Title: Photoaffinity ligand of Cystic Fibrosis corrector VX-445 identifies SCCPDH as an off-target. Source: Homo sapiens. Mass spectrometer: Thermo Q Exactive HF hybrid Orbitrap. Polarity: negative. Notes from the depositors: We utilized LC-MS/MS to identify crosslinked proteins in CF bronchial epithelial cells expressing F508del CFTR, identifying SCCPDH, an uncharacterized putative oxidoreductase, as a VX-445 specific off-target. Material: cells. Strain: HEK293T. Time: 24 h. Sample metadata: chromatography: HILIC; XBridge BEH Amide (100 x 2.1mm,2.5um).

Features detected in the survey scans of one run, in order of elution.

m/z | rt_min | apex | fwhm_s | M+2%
152.002 | 8.73 | 4.5e4 | 6 | -
434.865 | 8.73 | 4.3e4 | 13 | -
128.035 | 8.74 | 1.0e5 | 3 | -
313.045 | 8.74 | 7.2e4 | 6 | -
411.021 | 8.74 | 3.1e4 | 6 | -
174.956 | 8.74 | 1.1e5 | 3 | -
168.043 | 8.74 | 7.8e4 | 8 | -
88.040 | 8.75 | 2.7e4 | 11 | -
275.089 | 8.75 | 7.2e4 | 4 | -
336.888 | 8.76 | 4.2e4 | 26 | -
128.035 | 8.77 | 9.4e4 | 33 | -
211.001 | 8.78 | 2.9e4 | 8 | -
106.041 | 8.78 | 8.1e4 | 1 | -
91.030 | 8.78 | 2.8e4 | 56 | -
326.989 | 8.79 | 5.3e4 | 7 | -
229.012 | 8.80 | 1.7e5 | 7 | -
219.062 | 8.82 | 5.4e4 | 5 | -
112.985 | 8.83 | 2.1e5 | 11 | -
318.077 | 8.83 | 4.0e4 | 5 | -
291.944 | 8.86 | 5.7e4 | 6 | -
100.933 | 8.87 | 1.3e5 | 20 | -
115.920 | 8.87 | 6.1e4 | 21 | -
144.923 | 8.87 | 5.2e4 | 8 | -
293.939 | 8.87 | 2.6e4 | 5 | -
246.073 | 8.88 | 7.0e4 | 5 | -
164.956 | 8.89 | 5.6e4 | 39 | -
187.941 | 8.89 | 3.1e4 | 95 | -
112.985 | 8.90 | 2.3e5 | 15 | -
426.013 | 8.91 | 4.3e4 | 5 | -
321.131 | 8.92 | 8.3e4 | 5 | -
419.108 | 8.93 | 2.8e4 | 6 | -
253.050 | 8.94 | 2.7e4 | 5 | -
273.038 | 8.94 | 5.7e4 | 12 | -
187.120 | 8.95 | 2.3e4 | 5 | -
301.053 | 8.99 | 2.8e4 | 7 | -
174.040 | 9.00 | 4.5e4 | 14 | -
398.026 | 9.01 | 7.1e4 | 7 | -
154.062 | 9.01 | 5.3e4 | 1 | -
405.092 | 9.05 | 1.5e5 | 5 | -
210.028 | 9.08 | 7.1e4 | 2 | -
99.926 | 9.08 | 2.8e4 | 13 | -
131.082 | 9.10 | 1.1e5 | 1 | -
191.019 | 9.10 | 2.2e5 | 19 | -
274.021 | 9.11 | 2.6e4 | 7 | -
93.046 | 9.12 | 3.0e4 | 7 | -
210.028 | 9.12 | 1.1e5 | 3 | -
131.082 | 9.12 | 1.7e5 | 2 | -
252.039 | 9.12 | 4.9e4 | 8 | -
191.019 | 9.13 | 2.3e5 | 6 | -
174.956 | 9.13 | 1.4e5 | 22 | -
241.092 | 9.13 | 2.5e4 | 5 | -
467.035 | 9.14 | 2.9e4 | 7 | -
271.082 | 9.14 | 2.5e4 | 6 | -
174.956 | 9.16 | 1.4e5 | 2 | -
247.057 | 9.17 | 2.0e5 | 6 | -
280.104 | 9.17 | 2.8e4 | 6 | -
229.047 | 9.18 | 5.8e4 | 6 | -
450.173 | 9.19 | 5.7e4 | 5 | -
231.027 | 9.19 | 5.3e4 | 6 | -
116.928 | 9.24 | 1.9e5 | 1 | -
274.105 | 9.24 | 3.9e4 | 5 | -
322.045 | 9.25 | 1.6e5 | 7 | -
231.932 | 9.25 | 1.2e5 | 97 | -
338.989 | 9.26 | 2.7e4 | 6 | -
278.994 | 9.26 | 2.4e4 | 6 | -
460.028 | 9.27 | 3.1e4 | 7 | -
420.022 | 9.27 | 3.7e4 | 7 | -
241.012 | 9.28 | 1.1e5 | 5 | -
174.956 | 9.29 | 1.5e5 | 8 | -
363.054 | 9.29 | 3.0e4 | 6 | -
422.088 | 9.31 | 9.1e4 | 6 | -
154.062 | 9.34 | 2.4e5 | 5 | -
476.959 | 9.34 | 2.9e4 | 18 | -
176.935 | 9.35 | 9.3e4 | 13 | -
135.029 | 9.35 | 3.4e4 | 6 | -
213.085 | 9.35 | 3.0e4 | 5 | -
357.000 | 9.35 | 9.9e4 | 24 | -
195.051 | 9.36 | 1.6e5 | 5 | -
106.041 | 9.36 | 9.0e4 | 1 | -
112.985 | 9.36 | 2.1e5 | 17 | -
115.003 | 9.37 | 3.9e4 | 9 | -
378.982 | 9.37 | 3.0e4 | 18 | -
116.928 | 9.37 | 2.3e5 | 9 | -
112.985 | 9.37 | 2.2e5 | 2 | -
225.099 | 9.38 | 3.2e4 | 6 | -
174.956 | 9.38 | 1.6e5 | 2 | -
171.006 | 9.39 | 1.1e5 | 5 | -
370.031 | 9.39 | 2.4e4 | 5 | -
489.990 | 9.39 | 2.3e4 | 6 | -
191.019 | 9.40 | 2.6e5 | 14 | -
392.013 | 9.40 | 2.8e4 | 5 | -
131.082 | 9.43 | 5.8e4 | 6 | -
371.015 | 9.43 | 4.2e4 | 6 | -
191.019 | 9.45 | 2.2e5 | 20 | -
176.935 | 9.45 | 7.5e4 | 4 | -
334.126 | 9.48 | 3.2e4 | 5 | -
258.039 | 9.52 | 1.8e5 | 5 | -
176.935 | 9.55 | 7.7e4 | 6 | -
116.928 | 9.60 | 1.9e5 | 4 | -
784.153 | 9.61 | 3.3e4 | 7 | -
